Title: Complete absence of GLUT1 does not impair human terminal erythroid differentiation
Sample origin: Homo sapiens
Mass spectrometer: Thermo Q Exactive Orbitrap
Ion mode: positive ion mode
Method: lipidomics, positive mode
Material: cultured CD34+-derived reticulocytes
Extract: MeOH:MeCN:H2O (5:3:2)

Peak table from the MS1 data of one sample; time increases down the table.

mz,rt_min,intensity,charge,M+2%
894.1839,0.11,8.7e3,-,-
246.1700,0.11,8.3e3,-,-
220.0334,0.13,7.5e3,-,-
705.2113,0.18,1.1e4,-,-
331.1296,0.35,1.6e5,-,-
247.0038,0.35,1.5e5,-,-
237.1457,0.35,1.5e5,-,-
277.1407,0.35,1.3e5,-,-
353.2318,0.35,1.2e5,-,-
353.1338,0.37,1.3e5,-,-
529.9859,0.37,1.2e5,-,-
439.1878,0.37,9.0e4,-,-
465.9922,0.37,6.5e4,-,-
285.1329,0.39,1.3e5,-,-
323.1842,0.39,1.2e5,-,-
299.1573,0.39,9.6e4,-,-
505.1985,0.39,9.2e4,-,-
272.0173,0.39,6.3e4,-,-
130.0863,0.39,5.9e4,-,-
379.9286,0.39,4.3e4,-,-
158.0402,0.39,3.9e4,-,-
453.1047,0.42,1.5e5,-,-
147.1127,0.42,1.5e5,-,-
321.1668,0.42,1.2e5,-,-
261.1096,0.42,1.0e5,-,-
184.0734,0.42,4.1e4,-,-
397.1125,0.44,1.5e5,-,-
161.0960,0.44,1.5e5,-,-
165.0545,0.44,1.3e5,-,-
449.1931,0.44,1.2e5,-,-
413.0865,0.44,1.2e5,-,-
585.1630,0.44,8.8e4,-,-
235.1323,0.44,6.5e4,-,-
516.2083,0.46,5.5e4,-,-
233.1489,0.46,4.4e4,-,-
390.2038,0.48,1.5e5,-,-
310.2009,0.48,1.3e5,-,-
451.2297,0.48,1.1e5,-,-
163.1117,0.48,1.0e5,-,-
177.0909,0.48,5.1e4,-,-
378.9309,0.48,4.0e4,-,-
508.9896,0.48,3.5e4,-,-
423.2138,0.50,9.5e4,-,-
407.2040,0.50,9.2e4,-,-
426.9861,0.50,5.7e4,-,-
296.9280,0.50,3.2e4,-,-
197.1536,0.50,2.6e4,-,-
313.0236,0.50,2.5e4,-,-
278.9553,0.50,2.4e4,-,-
524.9643,0.50,2.0e4,-,-
140.1045,0.52,1.6e5,-,-
262.9820,0.52,1.4e5,-,-
154.1201,0.52,1.3e5,-,-
193.1224,0.52,1.1e5,-,-
362.9568,0.52,6.3e4,-,-
363.9545,0.52,5.0e4,-,-
267.1952,0.52,4.8e4,-,-
411.0105,0.52,4.1e4,-,-
241.0360,0.52,3.7e4,-,-
288.9920,0.52,3.7e4,-,-
146.0811,0.52,2.5e4,-,-
234.0521,0.55,9.6e4,-,-
233.0543,0.55,6.6e4,-,-
179.0352,0.55,4.5e4,-,-
368.2425,0.55,4.0e4,-,-
444.9601,0.55,2.2e4,-,-
240.9755,0.55,2.1e4,-,-
420.3318,0.55,2.0e4,-,-
260.0805,0.55,1.8e4,-,-
285.1051,0.57,1.5e5,-,-
259.1693,0.57,1.4e5,-,-
329.0066,0.57,1.2e5,-,-
146.1651,0.57,1.2e5,-,-
235.0497,0.57,4.6e4,-,-
156.0787,0.57,2.6e4,-,-
287.2439,0.57,2.4e4,-,-
241.0257,0.57,2.3e4,-,-
179.1066,0.59,1.5e5,-,-
223.0634,0.59,1.5e5,-,-
278.1874,0.59,9.5e4,-,-
279.1934,0.59,8.9e4,-,-
295.2267,0.59,5.6e4,-,-
277.2161,0.59,3.8e4,-,-
263.1635,0.59,3.6e4,-,-
283.1740,0.59,2.5e4,-,-
982.2779,0.59,2.2e4,-,-
569.1681,0.61,1.5e5,-,-
175.1116,0.61,9.3e4,-,-
338.2320,0.61,6.0e4,-,-
335.2191,0.61,4.9e4,-,-
136.0617,0.61,3.8e4,-,-
250.1879,0.61,3.1e4,-,-
501.0760,0.63,1.3e5,-,-
420.2585,0.63,1.1e5,-,-
417.1678,0.63,1.1e5,-,-
455.0500,0.63,1.1e5,-,-
149.6932,0.63,1.0e5,-,-
439.0761,0.63,9.3e4,-,-
413.0651,0.63,8.4e4,-,-
136.1215,0.63,7.3e4,-,-
457.0470,0.63,7.3e4,-,-
503.2217,0.63,6.5e4,-,-
418.2250,0.63,5.9e4,-,-
401.2282,0.63,5.6e4,-,-
441.0731,0.63,5.3e4,-,-
440.0841,0.63,4.6e4,-,-
459.2012,0.63,4.4e4,-,-
415.0621,0.63,3.7e4,-,-
509.0063,0.63,2.9e4,-,-
776.2297,0.63,2.2e4,-,-
424.1102,0.65,1.5e5,-,-
377.1991,0.65,1.4e5,-,-
408.1364,0.65,1.4e5,-,-
462.3058,0.65,1.2e5,-,-
402.2484,0.65,1.2e5,-,-
443.2250,0.65,1.2e5,1,-
378.1352,0.65,1.1e5,-,-
418.1654,0.65,1.1e5,-,-
181.0925,0.65,1.0e5,-,-
418.1153,0.65,8.5e4,-,-
517.0505,0.65,8.1e4,-,-
288.9482,0.65,6.8e4,-,-
393.1675,0.65,6.1e4,-,-
383.1800,0.65,6.1e4,-,-
415.1182,0.65,6.0e4,-,-
737.2781,0.65,5.8e4,-,-
519.3431,0.65,4.4e4,-,-
471.0240,0.65,4.4e4,-,-
482.0685,0.65,4.3e4,-,-
417.1177,0.65,4.2e4,-,-
380.1339,0.65,3.3e4,-,-
380.2555,0.65,3.3e4,-,-
481.0739,0.65,2.3e4,-,-
298.1872,0.65,2.2e4,-,-
249.1847,0.67,1.3e5,-,-
481.1469,0.67,7.0e4,-,-
500.1189,0.67,3.1e4,-,-
480.2722,0.67,2.7e4,-,-
536.3344,0.70,3.2e4,-,-
334.2372,0.72,7.2e4,-,-
260.9275,0.72,2.4e4,-,-
213.1847,0.72,1.9e4,-,-
452.2184,0.74,1.6e5,1,-
510.2721,0.74,1.2e5,1,-
233.1897,0.74,7.8e4,-,-
509.2735,0.74,6.2e4,-,-
128.1071,0.74,3.8e4,-,-
173.1284,0.74,3.8e4,-,-
244.9536,0.74,3.7e4,-,-
241.0359,0.74,3.6e4,-,-
982.2771,0.74,3.1e4,-,-
292.9594,0.74,2.9e4,-,-
232.1819,0.74,2.9e4,-,-
530.9809,0.74,2.8e4,-,-
399.3466,0.74,2.8e4,-,-
426.9865,0.74,2.8e4,-,-
226.1091,0.74,2.6e4,-,-
464.9522,0.74,2.4e4,-,-
364.9519,0.74,2.4e4,-,-
299.1099,0.74,2.2e4,-,-
768.5358,0.74,2.2e4,-,-
1054.2965,0.74,2.1e4,-,-
160.9013,0.74,2.1e4,-,-
128.9535,0.74,2.1e4,-,-
242.0891,0.74,1.9e4,-,-
331.2090,0.74,1.8e4,-,-
444.9598,0.74,1.6e4,-,-
140.0018,0.76,1.5e5,-,-
159.0802,0.76,1.5e5,-,-
134.5687,0.76,1.4e5,-,-
236.2384,0.76,1.2e5,-,-
433.1983,0.76,9.5e4,-,-
319.2261,0.76,7.5e4,-,-
302.1595,0.76,6.4e4,-,-
362.9568,0.76,6.0e4,-,-
147.0799,0.76,5.8e4,-,-
363.9541,0.76,5.7e4,-,-
555.1730,0.76,5.1e4,-,-
180.9783,0.76,4.3e4,-,-
288.9918,0.76,3.7e4,-,-
380.2787,0.76,3.6e4,-,-
127.9233,0.76,3.4e4,-,-
226.9875,0.76,3.4e4,-,-
984.2321,0.76,3.1e4,1,99
201.0627,0.76,3.0e4,-,-
379.9283,0.76,3.0e4,-,-
170.0941,0.76,2.9e4,-,-
704.2110,0.76,2.6e4,-,-
382.9488,0.76,2.5e4,-,-
278.9557,0.76,2.5e4,-,-
143.0551,0.76,2.5e4,-,-
228.1594,0.76,2.4e4,-,-
135.0837,0.76,2.3e4,-,-
282.9493,0.76,2.2e4,-,-
378.9309,0.76,2.1e4,-,-
411.0099,0.76,2.1e4,-,-
186.1488,0.76,1.9e4,-,-
209.1278,0.76,1.8e4,-,-
410.3255,0.78,1.1e5,-,-
280.9542,0.78,5.2e4,-,-
